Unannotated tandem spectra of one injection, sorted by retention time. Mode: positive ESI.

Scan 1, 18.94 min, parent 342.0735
very strong:
172.9560 174.9507
medium:
105.0323 105.0689 109.0699 111.0544 113.0224 115.0781 121.1029 122.0933 133.0929 135.0800 136.0846 139.1033 142.0665 144.9551 147.1171 149.0903 149.1198 155.9861 172.0910 173.0867 173.9500 175.9480 211.0070 214.1153
weak:
210.1040 216.1332

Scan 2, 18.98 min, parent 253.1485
very strong:
144.9596 172.9531
strong:
105.0667
medium:
105.0336 107.0812 108.9678 109.1005 111.0359 111.0733 117.0042 117.0631 120.0833 121.1031 123.0788 131.0871 132.0822 135.1026 137.0946 163.1088 173.0205 211.0774
weak:
119.1038 124.0748 128.0544 133.0538 139.0554 154.8931 157.0755

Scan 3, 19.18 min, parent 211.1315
very strong:
106.0736 107.0833 117.0617 131.9271
strong:
100.9254 109.0597 110.0684 118.9649 119.0923 121.9927 122.0700 123.0839 129.0424 131.0826 135.0783 157.0605 176.9551
medium:
106.0329 112.9620 113.0300 120.9618 130.0871 131.1087 132.0790 134.8865 135.0498 151.0940 158.8937

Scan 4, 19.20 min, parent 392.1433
very strong:
256.0980 283.1206 284.1269 299.1126 335.0632
strong:
254.0845 255.1215 300.1213 364.0990
medium:
121.0527 122.9701 136.0478 137.0606 137.0866 166.0976 171.0753 173.0510 186.0651 212.0811 213.0709 225.0546 226.0803 228.1049 240.0955 255.0828 269.1160 282.1123 348.0741

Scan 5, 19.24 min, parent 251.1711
very strong:
100.9268 105.0707 113.9756 116.9930
strong:
109.0663 118.1107 119.0789 121.0669 123.0552 134.8926 135.0784 137.0914 141.0645 142.0818 147.0697 159.1057 165.0984
medium:
101.0217 102.9905 111.0791 118.0540 118.9076 122.0869 129.0671 138.9656 141.0843 147.1001 167.0892

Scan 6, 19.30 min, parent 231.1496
very strong:
110.9761 146.9565
strong:
100.9290 105.0630 109.1002 118.0618 123.0838 131.0735 174.9624
medium:
104.9544 105.9556 110.0288 110.0675 112.8992 116.9789 124.0720 129.0629 130.0724 130.9203 131.9320 134.0907 134.8925 136.8929 145.0750 149.0695 157.0367 190.1078 201.0995

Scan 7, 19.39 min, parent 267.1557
very strong:
152.9018
strong:
104.0624 106.0678 107.0835 111.0385 114.9961 115.0460 116.9948 117.0673 119.0807 121.1022 123.0820 123.1162 124.0839 129.0653 130.0708 132.9216 136.0581 139.1050 141.0693 142.9047 143.0856 147.0748 148.9820 165.0691 166.0843 188.0610 192.9348

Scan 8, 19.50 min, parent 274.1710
very strong:
172.9537
strong:
144.9531 174.9540
medium:
100.9722 105.0681 106.0671 107.0855 109.0666 109.0990 109.9864 111.0386 111.0776 112.9892 113.0562 118.9215 119.0901 120.0829 124.0830 129.0075 134.8859 141.1047 145.9568 146.9517 148.9060 152.9023 156.9244 173.9550 175.9553

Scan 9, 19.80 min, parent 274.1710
very strong:
172.9535
strong:
123.0753 135.9895 146.9579 174.9525
medium:
100.9315 101.0583 105.0716 106.0677 107.0849 109.0696 110.0997 111.0418 111.0773 112.9883 113.9629 114.9433 114.9987 118.9340 122.0679 123.1090 130.9201 135.0790 144.9628 148.9015 152.0695 155.0818 215.0796

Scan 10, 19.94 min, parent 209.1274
very strong:
105.0738 116.0550 117.0166
strong:
103.0489 105.0358 106.0658 114.0473 115.0622 121.0881 123.0730 130.0814 134.0600 134.8869 144.9659 148.0745 165.0745 187.8970
medium:
102.9401 104.0596 109.0666 109.1063 117.0487 119.0786 122.0601 123.0462 125.0997 125.1316 147.0099

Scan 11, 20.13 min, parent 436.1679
very strong:
283.1191
strong:
284.1279 365.0911
medium:
123.0520 136.0502 137.0836 147.0835 226.0805 252.8835 255.1234 256.0986 267.1127 269.1287 278.1146 281.0999 282.1050 299.1196 300.1191 311.1637 393.1226
weak:
108.0566 147.0526 166.0917 201.0872 232.8948 254.1146 296.1554 313.1508

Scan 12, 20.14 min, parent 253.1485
very strong:
144.9605 172.9539
medium:
105.0673 108.9817 109.0590 109.0984 115.0555 116.9944 119.0818 123.0782 126.9851 134.9566 142.9760 148.0478 148.9027 163.0331 172.1145 173.0280
weak:
107.0894 119.1051 121.0813 123.0420 129.0686 148.1151 155.0754 171.9697

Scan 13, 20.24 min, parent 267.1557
very strong:
105.0639 111.0063 119.0839 121.0624 123.0835
strong:
101.9706 104.0577 104.9369 107.0478 107.0946 115.0531 115.0691 118.9254 121.0950 122.0997 122.9727 125.0569 135.0751 142.0847 144.0841 144.9119 153.0437 166.9737 178.9286 183.0933 188.1032
medium:
111.0427 168.0846

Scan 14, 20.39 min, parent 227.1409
very strong:
108.9843 144.9598
strong:
100.1150 105.0645 109.0620
medium:
100.9291 100.9613 100.9925 104.0457 107.0833 109.1022 112.0516 116.0716 118.9142 120.0797 120.9493 121.1019 122.9618 123.0933 124.0114 124.0809 129.0736 130.0576 134.8864 135.0756 140.9629 172.9573 182.0454

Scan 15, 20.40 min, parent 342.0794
very strong:
172.9534 174.9533
medium:
111.0970 137.0813 144.9552 146.9575 159.1190 167.1101 175.1050 191.9811 222.9376
weak:
108.9786 134.0964 136.8813 139.0686 172.8497 228.0911

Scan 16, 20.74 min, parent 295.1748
very strong:
107.0862 109.1001 119.0811 123.0778 129.0679 140.9146 150.1157 159.0801 199.1100
strong:
104.0607 105.0676 111.0786 114.9941 117.0705 125.0850 134.9064 136.9314 147.1160 151.1048 152.9243 156.0821 158.0382 162.9078 165.0573 183.1018 199.1468 201.9128 274.8199

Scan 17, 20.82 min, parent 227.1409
very strong:
144.9586
strong:
105.0671 107.0851 172.9491
medium:
100.9310 100.9564 103.0492 106.0607 108.9793 109.0662 109.1006 111.0405 111.0819 112.9676 113.0103 116.9939 117.0686 119.0809 120.0828 120.9524 122.9428 122.9676 123.0818 124.0832 144.0844 146.0136 151.9223 157.0823

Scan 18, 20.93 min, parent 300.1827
very strong:
119.0864
strong:
107.0863 112.0877 117.0688 121.0602 121.8368 123.0773 123.1113 125.0913 128.9198 143.0823 149.1043 172.9296 178.9009 178.9803 189.0255 215.0385
medium:
110.1037 114.9813 115.0676 123.1385 131.0898 135.1031 146.0570 152.9607 168.8585 173.1220 179.1019

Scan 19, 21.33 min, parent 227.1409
very strong:
144.9589
strong:
100.9424
medium:
105.0644 105.0818 107.0848 108.0513 108.9870 109.0315 109.0703 116.9924 119.0829 119.8719 120.0775 122.0845 122.9471 123.0999 128.0653 133.0405 133.0702 134.0664 134.8887 141.0490 143.0759 145.0269 146.0579 158.0886 172.9639 214.1293

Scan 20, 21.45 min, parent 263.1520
very strong:
105.0717 134.0923
strong:
100.9505 103.0015 103.0476 109.0216 112.0477 112.9678 112.9893 113.9710 117.0400 118.9181 120.0772 124.0808 128.0390 129.0176 129.9838 130.8912 133.0547 133.0965 138.0749 142.0714 144.9321 149.0320 151.8556 154.0729 162.0694 171.0272

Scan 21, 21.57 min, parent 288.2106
very strong:
107.0838
strong:
109.0683 109.1039 123.0754 128.9452 133.0968 135.0842 137.0956 144.9162 147.1067 170.0773
medium:
100.9265 105.0713 106.0645 111.0751 113.0572 119.0927 123.0324 125.1040 132.0887 132.9565 147.1301 148.0664 148.9094 149.1271 155.0756 163.1157 204.0602

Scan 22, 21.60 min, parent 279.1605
very strong:
105.0648 118.9246 127.9679 136.9292 147.0782 175.9109
strong:
100.9664 109.0624 118.0760 121.0606 122.0737 123.0771 124.0889 126.0409 131.0782 134.8942 135.0547 135.0985 138.9740 149.9583 150.0734 152.8998 164.8357 171.0891 177.0556 210.0584 221.0505 221.9807

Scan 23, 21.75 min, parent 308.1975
very strong:
196.1349
strong:
109.0653 123.0770 128.9403 159.0450 159.1208
medium:
101.0574 105.0729 106.0239 107.0821 107.1104 110.0925 114.9296 121.0585 121.0866 122.0593 123.0980 124.0026 130.0718 133.0613 134.0900 144.9140 148.0857 151.0933 161.0211 168.1308 193.1025 207.8230

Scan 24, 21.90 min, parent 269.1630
very strong:
105.0693 119.0861 123.0779
strong:
100.9304 107.0872 109.0606 111.0480 111.0789 115.0461 116.0652 121.1025 132.8995 134.0428 134.8947 135.0760 152.9049 196.0767
medium:
110.9529 118.9320 120.9475 121.0581 122.9629 126.9468 129.0725 135.0173 139.1062 199.0685 202.9944

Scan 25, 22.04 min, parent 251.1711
very strong:
105.0667 116.9943 118.9207 119.0893
strong:
101.0583 107.0839 116.0587 118.9695 125.0943 128.0520 133.0125 133.0990 147.0797 148.0883 160.1000 204.0721
medium:
100.9526 119.9749 120.0600 122.0692 129.0628 131.0461 149.0582 153.0471 161.0393 175.1219 189.0611 193.1065

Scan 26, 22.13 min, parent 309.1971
very strong:
113.0922 123.0792 267.0942
strong:
103.0578 105.0717 110.0678 111.0749 118.9916 119.0914 122.0199 122.1016 122.9140 124.0798 125.1049 141.0576 141.0862 144.9948 147.9524 150.0796 157.0995 161.8579 164.8706 178.0125 184.9255 188.9042 196.1308 212.1218 240.0513

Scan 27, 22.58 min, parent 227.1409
very strong:
100.9363 144.9593
strong:
105.0750 108.9843 109.0679 118.9161 123.0792 145.0966
medium:
101.0285 103.9873 107.0473 107.0790 109.1068 111.0723 116.0593 119.0919 120.9523 122.0778 122.9737 124.0747 127.0511 142.0557 144.1513 147.0840 159.0877 170.0798 172.9685 183.2241

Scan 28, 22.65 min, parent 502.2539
very strong:
155.0792 307.2347
strong:
105.0742 119.0864 121.0978 123.0725 133.0968 135.1173 145.1004 149.1327 151.1133 152.0334 171.1180 172.9571 185.1217 197.1399 213.1539 229.1837 253.1555 254.1973 263.1853 269.2323 279.1826 280.1385 317.2236 335.2343 353.2402 378.1991

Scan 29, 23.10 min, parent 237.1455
very strong:
105.0675 123.0773 123.1077
strong:
108.0803 108.9141 108.9675 116.9860 119.0837 120.9534 121.0669 127.0524 137.1001 138.0729 146.0962 154.0515
medium:
104.0203 105.0947 106.0282 107.0481 122.0502 122.9434 128.0464 129.9298 135.0791 163.0707 202.9010 204.0794 208.1086

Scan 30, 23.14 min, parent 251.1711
very strong:
105.0707 107.0835 116.9921 151.0923
strong:
100.9313 102.0098 106.9893 108.0959 109.0745 118.0730 119.0829 123.0755 132.0788 134.8921 136.0692 144.9122 146.0836 148.9082 149.1035 153.1017 159.0818 176.0286
medium:
101.9575 103.0077 109.1018 121.0914 123.1159 152.9037

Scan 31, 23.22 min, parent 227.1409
very strong:
144.9602
strong:
100.9454 105.0684 107.0834 108.9864 172.9527
medium:
104.0654 105.0977 106.0708 107.1206 109.0604 110.0862 116.0489 116.9915 117.0587 118.9180 119.0814 120.9010 120.9545 122.9596 133.0987 134.8960 144.0728 145.9642 146.0881 147.0706 170.0769 170.1053

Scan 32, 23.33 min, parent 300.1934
very strong:
100.9308 105.0638 107.0872 109.0618 109.1012 111.0428 123.0820 123.1142 131.0875 131.9278 137.0966 168.0865
strong:
117.0665 119.0803 122.1052 124.0848 128.9501 134.9942 135.1119 146.9393 147.0715 151.0794 152.9746 160.0719 167.9839 169.9159 202.8412 223.1261

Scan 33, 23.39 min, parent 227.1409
very strong:
144.9602
strong:
100.9310 100.9601 105.0722 108.9819
medium:
101.0061 101.9520 103.0274 106.0775 107.0950 109.1016 110.1047 116.9933 117.0722 118.9661 119.0485 119.0876 123.0821 131.0849 132.8962 135.0822 135.1043 141.0733 145.0225 145.0782 147.1115 157.0774 161.0805

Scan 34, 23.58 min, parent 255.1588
very strong:
144.9604 172.9558
strong:
135.0811
medium:
105.0709 107.0863 108.9829 121.0627 146.9562 173.9617 174.9526
weak:
121.0939 173.0417

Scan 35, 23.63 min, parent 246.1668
very strong:
100.9287 119.0854
strong:
103.0580 105.0724 109.0930 119.1162 120.0904 120.9451 121.0806 123.0823 130.9940 140.9532 143.0647 173.0582
medium:
107.0884 108.0826 113.9559 115.0519 119.0458 123.1180 128.9709 133.0823 139.0518 144.9168 147.1158 150.1172 190.1197 218.0831

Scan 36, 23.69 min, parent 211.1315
very strong:
109.0633 111.0785 131.9293
strong:
104.0578 106.0743 107.0876 109.1085 113.9369 114.0298 116.0662 117.0665 120.0842 123.0722 124.0557 135.0823 140.0496 140.9518 141.0443 166.0708 169.0418 177.0586
medium:
106.0236 108.0896 134.0051 138.0883 138.1106 144.0783 168.0393

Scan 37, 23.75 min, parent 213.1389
very strong:
104.9580 105.0706
strong:
109.0972 110.0984 112.9737 115.0467 116.0589 116.9769 119.0184 119.0835 120.0713 121.0914 123.0797 126.9846 132.0878 133.9215 136.8690 167.0594 169.0906
medium:
100.9331 103.8606 106.0753 113.0650 128.0857 130.0733 130.1035 131.9287 171.1336

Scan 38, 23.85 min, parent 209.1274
very strong:
102.9922 105.0257 105.0681 107.0853 119.0778 151.0746 155.0657
strong:
100.0167 103.9964 104.9542 106.0703 108.0648 109.0655 109.0831 131.0716 131.0967 132.0889 133.1072 134.0993 134.1438 134.8876 135.0791 137.0856 138.9622 141.0596 148.0080 166.0742 170.8689

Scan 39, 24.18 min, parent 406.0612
very strong:
123.0595 126.9668 169.0890
strong:
107.0861 108.9609 113.9603 116.9653 123.9809
medium:
100.9422 109.0621 109.0963 110.9800 115.0761 117.9634 124.0118 127.0341 137.0029 138.0055 153.0579 162.0086 163.0631 168.0524 174.8876 177.0205 201.9300 253.1459 313.0448 372.1691

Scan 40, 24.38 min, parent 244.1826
very strong:
105.0706
strong:
100.9275 109.0592 109.0999 119.0828 145.1025
medium:
100.9551 102.0600 102.0952 104.0593 107.0850 110.1142 113.9576 114.9830 115.0592 117.0659 118.9227 120.9530 122.1102 123.0864 123.1187 131.0724 140.0469 140.9473 145.0641 149.8656 151.0584 155.0694

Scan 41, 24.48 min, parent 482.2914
very strong:
126.0216
strong:
133.0986 147.1179
medium:
107.0875 119.0795 121.1044 123.1156 130.9585 135.1134 145.1035 149.0937 150.1409 162.1355 163.1148 164.1172 169.1160 174.9327 175.1477 176.1487 177.1223 185.1256 201.1641 206.9576 208.0675 215.1794 239.0941 240.0858 279.2304

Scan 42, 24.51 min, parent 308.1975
very strong:
123.0787 196.1355
strong:
107.0873 110.0934 111.0426 113.0709 121.0871 124.0598 125.1011 131.0849 131.9225 136.9276 143.0862 165.0796 178.0779
medium:
101.9405 105.0681 114.9791 120.8777 121.0586 130.0155 133.0591 133.0936 143.1186 144.9111 147.0777 162.8326 175.1163

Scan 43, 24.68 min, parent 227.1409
very strong:
144.9608
strong:
100.9327 105.0740 107.0843 108.0810 108.9840 109.0668 123.0798
medium:
102.0006 105.1080 106.0696 107.0424 107.1191 111.0725 114.9465 117.0667 118.0195 118.9372 118.9693 119.0766 122.1075 126.9824 130.0616 131.0790 138.9262 141.0680 159.0815 214.2508

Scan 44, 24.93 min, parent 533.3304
very strong:
126.0246 337.2547
strong:
157.1009 159.1177 208.0654 209.1292 213.1655 227.1666 319.2468 462.2515
medium:
119.0865 121.0958 145.1039 171.1175 187.1071 197.1387 199.1454 211.1453 215.1787 225.1661 229.1740 255.1643 262.1161 281.2242 295.2325 296.2392 338.2584 463.2800

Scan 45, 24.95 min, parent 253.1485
very strong:
135.0785 144.9594 172.9542
strong:
105.0690 123.0771
medium:
104.9372 104.9810 106.0351 107.0473 107.0855 108.9917 109.0968 111.0480 119.0845 120.9516 121.0989 123.0424 125.0604 131.0838 136.0844 137.0926 143.0779 145.0095 150.0881 151.8572 171.9700 173.0513 185.1291

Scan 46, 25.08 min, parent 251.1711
very strong:
135.0812
strong:
105.0670 109.1043 119.0918 134.8880
medium:
101.0164 101.0567 105.0885 107.0808 109.0688 110.9140 116.0580 117.0644 119.0129 120.0881 121.0838 122.0885 129.0733 130.0738 131.0452 131.9764 133.1020 137.0871 143.0831 145.0967 148.9159 158.0641 161.0927

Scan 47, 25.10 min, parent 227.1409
very strong:
100.9312 105.0685 107.0886 108.9829 144.9635
strong:
107.1196 109.0659 130.0786 131.9309 132.0982 136.0855 146.0550 167.0765 172.1149 172.9590
medium:
100.1184 109.0982 109.1151 119.0878 121.0948 123.0739 123.1061 133.9040 144.0885 153.0542 162.0565 187.1116 202.0576

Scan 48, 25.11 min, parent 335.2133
very strong:
105.0588 111.0739 117.0668 123.0776 128.0657 144.8581 155.0887 161.0954 167.0805 215.1245
strong:
108.0783 114.0830 120.0903 124.0540 124.0752 131.0854 138.9306 147.0273 150.0529 167.0381 169.0896 183.1199 183.1419 198.9272 214.9197 221.0555 301.7244 330.0290

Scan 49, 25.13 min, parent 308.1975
very strong:
196.1320
strong:
105.0643 109.0601 109.0908 123.0751 128.0579 137.0921 197.1310
medium:
106.0756 107.0844 111.0727 111.0965 115.0523 119.0810 121.0933 132.9116 135.0504 136.9336 137.0557 142.9908 153.0683 154.0076 160.8386 163.9629 171.1088 185.0666 210.1178 245.1956

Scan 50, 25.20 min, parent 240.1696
very strong:
107.0829 123.0787
strong:
100.9270 103.0555 104.9545 105.0731 108.0826 109.0543 110.0973 111.0940 114.9576 117.0022 119.0879 128.0618 129.0668 130.8999 140.0532 155.1124
medium:
111.0461 113.9595 118.9659 119.1146 126.1106 132.0737 138.0898 139.0456 162.8249 165.0534

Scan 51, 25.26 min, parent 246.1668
very strong:
100.9324 107.0849
strong:
100.9611 109.0606 119.0837 123.0777 140.9603 159.0981 171.0812
medium:
111.0757 115.9772 121.1002 121.9501 122.0678 125.0955 132.0900 134.9847 139.9618 141.0837 142.0820 144.0766 147.0817 148.1149 152.9033 168.0818 198.1406 202.1525 212.8568

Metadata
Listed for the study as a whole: rat, mouse
Mass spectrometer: 6530 QTOF/MS
Preparation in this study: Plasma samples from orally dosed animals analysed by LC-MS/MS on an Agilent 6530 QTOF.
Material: plasma
Time: 4 h
Study: sildenafil oral dosing in vivo data at rat, mouse
MassIVE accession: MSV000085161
